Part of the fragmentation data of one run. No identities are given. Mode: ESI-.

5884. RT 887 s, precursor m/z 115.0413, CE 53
(57.007 | 83) (75.941 | 100) (91.977 | 91) (112.038 | 95)

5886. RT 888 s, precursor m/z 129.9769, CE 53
(61.988 | 100) (66.701 | 37) (69.718 | 36) (73.709 | 38) (89.305 | 39)
(102.550 | 38) (103.846 | 40) (121.360 | 46)

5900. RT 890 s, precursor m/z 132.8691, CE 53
(55.417 | 6) (67.228 | 6) (71.304 | 6) (76.848 | 8) (89.324 | 8)
(90.365 | 7) (123.769 | 7) (127.058 | 9) (132.869 | 100)

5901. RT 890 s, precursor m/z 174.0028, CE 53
(58.204 | 4) (61.988 | 100) (64.948 | 4) (75.774 | 4) (111.808 | 4)
(141.377 | 5) (156.097 | 5)

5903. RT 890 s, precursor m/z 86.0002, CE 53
(76.930 | 22) (80.895 | 26) (81.898 | 21) (86.000 | 100)

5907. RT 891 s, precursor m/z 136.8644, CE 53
(51.362 | 17) (53.010 | 15) (55.652 | 17) (93.035 | 100) (119.509 | 17)
(119.517 | 20) (136.864 | 84)

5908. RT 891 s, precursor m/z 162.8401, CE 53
(65.987 | 54) (96.798 | 62) (102.912 | 55) (162.841 | 100)

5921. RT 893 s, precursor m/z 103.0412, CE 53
(57.034 | 48) (59.014 | 100) (73.030 | 85) (74.994 | 61) (103.041 | 70)

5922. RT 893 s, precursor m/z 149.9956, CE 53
(53.596 | 81) (61.197 | 87) (84.911 | 100) (88.709 | 100)

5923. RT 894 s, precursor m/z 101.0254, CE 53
(51.145 | 53) (52.139 | 56) (55.453 | 66) (59.014 | 81) (60.359 | 63)
(66.006 | 60) (68.156 | 58) (69.827 | 67) (73.030 | 100) (77.279 | 55)

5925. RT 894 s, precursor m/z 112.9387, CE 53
(56.084 | 7) (68.996 | 100) (79.958 | 30) (112.939 | 43)

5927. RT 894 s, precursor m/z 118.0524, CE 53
(51.592 | 36) (57.809 | 50) (73.896 | 46) (74.025 | 100) (78.366 | 46)
(115.245 | 52)

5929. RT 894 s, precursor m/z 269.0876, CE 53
(61.601 | 38) (65.354 | 44) (79.678 | 46) (89.025 | 100) (133.276 | 48)
(143.370 | 42)

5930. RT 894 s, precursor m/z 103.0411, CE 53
(74.025 | 100) (74.770 | 100) (87.248 | 86)

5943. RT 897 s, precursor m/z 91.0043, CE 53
(53.345 | 80) (63.234 | 92) (70.730 | 85) (71.309 | 98) (85.482 | 100)

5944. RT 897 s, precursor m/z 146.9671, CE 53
(61.988 | 100) (89.025 | 4)

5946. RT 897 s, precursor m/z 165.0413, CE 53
(50.925 | 76) (57.109 | 85) (60.013 | 86) (62.775 | 100) (79.452 | 88)
(81.298 | 99) (87.260 | 85) (92.623 | 92) (97.229 | 85) (103.217 | 86)
(152.417 | 94)

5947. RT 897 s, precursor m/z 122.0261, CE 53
(54.499 | 63) (54.716 | 60) (61.535 | 54) (61.988 | 78) (62.794 | 54)
(63.435 | 53) (71.130 | 61) (80.756 | 58) (82.670 | 66) (94.031 | 63)
(122.026 | 100)

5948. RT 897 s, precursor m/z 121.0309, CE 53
(70.923 | 17) (79.918 | 17) (121.031 | 100)

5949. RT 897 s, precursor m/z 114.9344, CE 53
(53.512 | 35) (53.515 | 34) (72.674 | 36) (81.954 | 43) (107.018 | 37)
(114.935 | 100)

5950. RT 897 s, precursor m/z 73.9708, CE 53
(52.155 | 81) (66.521 | 79) (66.525 | 100) (68.174 | 99)

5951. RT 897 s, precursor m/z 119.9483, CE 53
(59.075 | 19) (61.988 | 100) (96.038 | 23) (111.945 | 23)

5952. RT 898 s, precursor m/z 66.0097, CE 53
(50.706 | 6) (66.010 | 100)

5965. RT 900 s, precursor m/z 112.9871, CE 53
(63.962 | 9) (68.996 | 80) (76.029 | 4) (79.958 | 100)

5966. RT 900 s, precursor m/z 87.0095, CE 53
(61.042 | 17) (62.305 | 19) (74.632 | 21) (74.865 | 20) (81.858 | 28)
(87.009 | 100)

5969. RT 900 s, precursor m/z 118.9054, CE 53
(54.967 | 98) (59.123 | 89) (67.336 | 100) (74.713 | 84) (78.467 | 97)
(113.949 | 98)

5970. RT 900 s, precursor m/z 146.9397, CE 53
(61.988 | 100) (87.926 | 5) (102.950 | 5)

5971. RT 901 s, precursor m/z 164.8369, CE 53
(72.131 | 53) (72.722 | 59) (73.804 | 54) (74.775 | 50) (85.380 | 56)
(87.330 | 57) (91.974 | 65) (124.340 | 61) (130.293 | 60) (164.837 | 100)

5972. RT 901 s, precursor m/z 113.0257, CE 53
(68.996 | 76) (79.958 | 100) (94.767 | 5)

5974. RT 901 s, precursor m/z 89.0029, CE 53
(71.014 | 100) (87.009 | 55)

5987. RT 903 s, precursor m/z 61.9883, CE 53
(61.988 | 100)

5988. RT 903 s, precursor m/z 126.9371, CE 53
(67.201 | 26) (79.602 | 28) (82.947 | 100)

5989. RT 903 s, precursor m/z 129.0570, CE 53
(54.231 | 26) (81.201 | 31) (83.647 | 32) (84.944 | 100) (90.390 | 26)
(118.985 | 32)

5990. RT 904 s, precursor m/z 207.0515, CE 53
(61.239 | 85) (74.536 | 90) (78.121 | 86) (84.035 | 90) (85.311 | 92)
(90.828 | 84) (110.815 | 100) (175.186 | 99)

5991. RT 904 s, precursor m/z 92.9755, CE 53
(65.014 | 100) (74.197 | 64)

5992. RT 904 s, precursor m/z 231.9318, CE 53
(66.439 | 89) (67.535 | 100) (120.521 | 99) (124.571 | 94) (130.629 | 95)

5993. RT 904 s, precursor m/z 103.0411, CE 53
(57.823 | 52) (88.000 | 63) (91.973 | 100)

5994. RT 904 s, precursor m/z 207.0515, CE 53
(61.319 | 71) (66.663 | 75) (91.973 | 100) (97.412 | 83)

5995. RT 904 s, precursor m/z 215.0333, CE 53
(53.018 | 81) (54.447 | 93) (56.868 | 80) (79.396 | 94) (116.485 | 95)
(120.609 | 90) (128.367 | 100)

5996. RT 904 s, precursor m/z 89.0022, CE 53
(71.014 | 100) (72.993 | 19) (87.010 | 52)

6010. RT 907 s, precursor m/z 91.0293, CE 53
(52.896 | 25) (62.089 | 27) (69.959 | 24) (73.897 | 23) (91.030 | 100)

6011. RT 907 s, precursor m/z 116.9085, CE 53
(73.030 | 24) (99.927 | 100)

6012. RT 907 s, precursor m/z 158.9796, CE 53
(59.014 | 32) (73.030 | 88) (85.120 | 30) (104.988 | 100) (106.006 | 29)
(132.982 | 99)

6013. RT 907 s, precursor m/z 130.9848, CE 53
(74.994 | 50) (85.035 | 27) (91.978 | 25) (102.990 | 100) (114.899 | 25)

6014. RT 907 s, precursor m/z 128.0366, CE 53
(53.840 | 32) (59.105 | 34) (79.462 | 32) (87.169 | 43) (109.469 | 34)
(109.846 | 39) (110.792 | 36) (126.332 | 38) (128.037 | 100)

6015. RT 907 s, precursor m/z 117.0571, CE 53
(71.051 | 53) (73.030 | 55) (91.974 | 38) (99.927 | 100)

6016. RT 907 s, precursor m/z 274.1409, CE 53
(154.995 | 73) (186.964 | 79) (200.832 | 74) (274.140 | 100)

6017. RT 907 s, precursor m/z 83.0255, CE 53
(61.254 | 30) (71.288 | 31) (83.026 | 100)

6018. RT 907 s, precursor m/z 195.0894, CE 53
(62.018 | 41) (73.057 | 43) (75.009 | 61) (80.039 | 55) (81.046 | 100)
(88.888 | 54) (110.073 | 57) (134.827 | 58) (154.064 | 48)

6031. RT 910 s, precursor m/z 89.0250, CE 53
(71.014 | 3) (87.009 | 2) (89.025 | 100)

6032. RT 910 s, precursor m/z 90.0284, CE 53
(53.909 | 4) (66.409 | 4) (75.462 | 4) (77.796 | 6) (83.061 | 5)
(90.028 | 100)

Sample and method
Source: Rattus norvegicus
MS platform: Thermo Q Exactive Orbitrap
Material: serum
Treatment: fluoxetine
Health: control (group housed)
Time: 3 weeks treatment
Dose: 15 mg/kg/day
Sample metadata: group: Control
Dataset: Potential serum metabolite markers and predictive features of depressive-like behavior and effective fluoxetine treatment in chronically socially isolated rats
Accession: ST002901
